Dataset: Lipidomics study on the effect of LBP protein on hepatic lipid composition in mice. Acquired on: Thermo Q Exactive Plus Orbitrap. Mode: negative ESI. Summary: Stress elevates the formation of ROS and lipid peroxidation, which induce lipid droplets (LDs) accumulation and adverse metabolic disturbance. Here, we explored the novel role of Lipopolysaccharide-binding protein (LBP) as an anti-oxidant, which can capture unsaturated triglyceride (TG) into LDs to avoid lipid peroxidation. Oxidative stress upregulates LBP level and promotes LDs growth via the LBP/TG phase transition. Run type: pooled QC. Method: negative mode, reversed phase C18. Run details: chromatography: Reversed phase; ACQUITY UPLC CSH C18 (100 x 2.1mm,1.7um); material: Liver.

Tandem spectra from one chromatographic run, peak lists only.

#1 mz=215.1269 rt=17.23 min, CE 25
(215.008,100%)
(215.057,1%)
(214.969,1%)
(215.047,1%)

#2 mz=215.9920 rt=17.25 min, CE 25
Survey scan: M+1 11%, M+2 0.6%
(215.991,100%)
(144.007,2%)
(157.861,1%)
(125.872,1%)

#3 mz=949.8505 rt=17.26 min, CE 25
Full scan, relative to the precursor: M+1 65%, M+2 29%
(685.401,100%)
(168.046,97%)
(110.937,94%)
(459.450,89%)
(205.152,83%)
(89.959,81%)

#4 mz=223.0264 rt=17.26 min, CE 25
(223.026,100%)
(179.107,3%)
(150.833,2%)

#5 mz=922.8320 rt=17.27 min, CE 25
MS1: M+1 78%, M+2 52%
(227.796,100%)
(110.943,41%)
(203.066,39%)
(616.467,37%)
(347.040,36%)
(108.993,35%)

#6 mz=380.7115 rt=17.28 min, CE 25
(126.903,100%)
(380.711,67%)
(230.852,2%)
(144.895,2%)

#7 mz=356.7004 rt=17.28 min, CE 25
(356.700,100%)
(126.903,72%)
(230.510,3%)
(194.858,3%)
(98.274,3%)
(148.321,2%)
(102.549,2%)

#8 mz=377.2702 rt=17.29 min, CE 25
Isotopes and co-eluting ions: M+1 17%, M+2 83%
(228.697,100%)
(98.268,76%)
(168.045,59%)
(159.364,56%)
(104.433,53%)
(112.773,52%)

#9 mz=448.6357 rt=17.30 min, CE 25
(448.636,100%)
(126.903,44%)
(301.539,2%)
(116.113,1%)

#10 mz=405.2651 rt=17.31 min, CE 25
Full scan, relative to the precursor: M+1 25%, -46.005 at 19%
(331.265,100%)
(126.904,29%)
(77.895,23%)
(182.169,22%)

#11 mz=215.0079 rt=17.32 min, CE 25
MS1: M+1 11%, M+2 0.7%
(215.008,100%)
(215.057,1%)

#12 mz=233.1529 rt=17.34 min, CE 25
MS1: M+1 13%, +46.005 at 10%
(233.153,100%)
(159.064,29%)
(97.064,14%)
(188.941,11%)
(100.924,6%)
(116.919,5%)
(176.940,4%)
(144.950,4%)
(99.924,3%)
(145.923,3%)

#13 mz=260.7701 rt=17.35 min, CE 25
(126.903,100%)
(260.770,86%)
(187.096,31%)
(125.096,9%)

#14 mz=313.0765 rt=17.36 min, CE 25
(91.020,100%)
(75.007,46%)
(255.231,12%)
(269.210,9%)
(93.000,7%)
(88.880,6%)

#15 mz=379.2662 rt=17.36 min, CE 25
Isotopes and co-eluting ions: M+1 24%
(174.954,100%)
(300.681,15%)
(171.094,15%)
(141.856,13%)

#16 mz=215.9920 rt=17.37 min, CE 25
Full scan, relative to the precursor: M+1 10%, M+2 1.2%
(215.991,100%)
(144.007,3%)
(157.861,1%)
(125.872,1%)

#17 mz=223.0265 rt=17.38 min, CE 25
(223.026,100%)
(179.106,4%)

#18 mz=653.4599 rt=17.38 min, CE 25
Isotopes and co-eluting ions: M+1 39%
(125.095,100%)
(499.361,47%)
(255.232,42%)
(261.131,25%)
(243.122,25%)
(171.101,24%)
(187.095,20%)
(110.942,15%)
(361.820,14%)
(125.104,14%)

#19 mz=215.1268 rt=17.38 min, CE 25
(215.008,100%)
(215.057,1%)
(215.047,1%)
(215.125,1%)
(214.959,1%)

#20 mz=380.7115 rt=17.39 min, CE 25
(126.903,100%)
(380.712,67%)
(228.939,3%)
(110.939,2%)

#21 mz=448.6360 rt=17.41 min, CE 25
(448.636,100%)
(126.903,61%)
(229.437,3%)
(301.551,3%)
(342.492,2%)
(77.688,2%)
(135.807,2%)
(78.666,2%)

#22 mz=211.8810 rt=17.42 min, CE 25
(126.903,100%)
(211.881,24%)

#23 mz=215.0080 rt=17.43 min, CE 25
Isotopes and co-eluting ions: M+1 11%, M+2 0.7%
(215.008,100%)
(215.057,1%)
(215.047,1%)

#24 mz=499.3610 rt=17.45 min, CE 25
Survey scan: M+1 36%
(125.095,100%)
(255.231,95%)
(261.132,55%)
(499.363,52%)
(187.096,51%)
(243.122,34%)
(126.904,17%)
(178.853,10%)

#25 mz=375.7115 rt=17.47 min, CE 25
(375.710,100%)
(182.008,11%)
(183.910,10%)
(259.098,9%)

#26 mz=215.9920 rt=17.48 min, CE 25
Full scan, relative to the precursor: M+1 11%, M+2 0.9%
(215.992,100%)
(144.007,2%)
(125.871,1%)
(157.861,1%)

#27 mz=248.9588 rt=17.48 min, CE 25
(112.984,100%)
(154.972,15%)

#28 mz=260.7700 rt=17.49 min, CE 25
(126.903,100%)
(260.770,82%)
(187.095,19%)
(125.095,9%)
(197.798,3%)
(144.893,3%)
(166.059,3%)
(156.003,2%)

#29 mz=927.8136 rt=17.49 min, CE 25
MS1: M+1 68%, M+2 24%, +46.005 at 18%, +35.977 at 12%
(559.470,100%)
(927.811,60%)
(541.460,34%)
(497.468,14%)
(229.746,10%)
(800.924,8%)
(102.044,8%)
(168.970,7%)
(251.798,7%)
(95.896,7%)

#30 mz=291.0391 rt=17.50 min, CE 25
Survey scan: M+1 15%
(291.039,100%)
(128.289,3%)
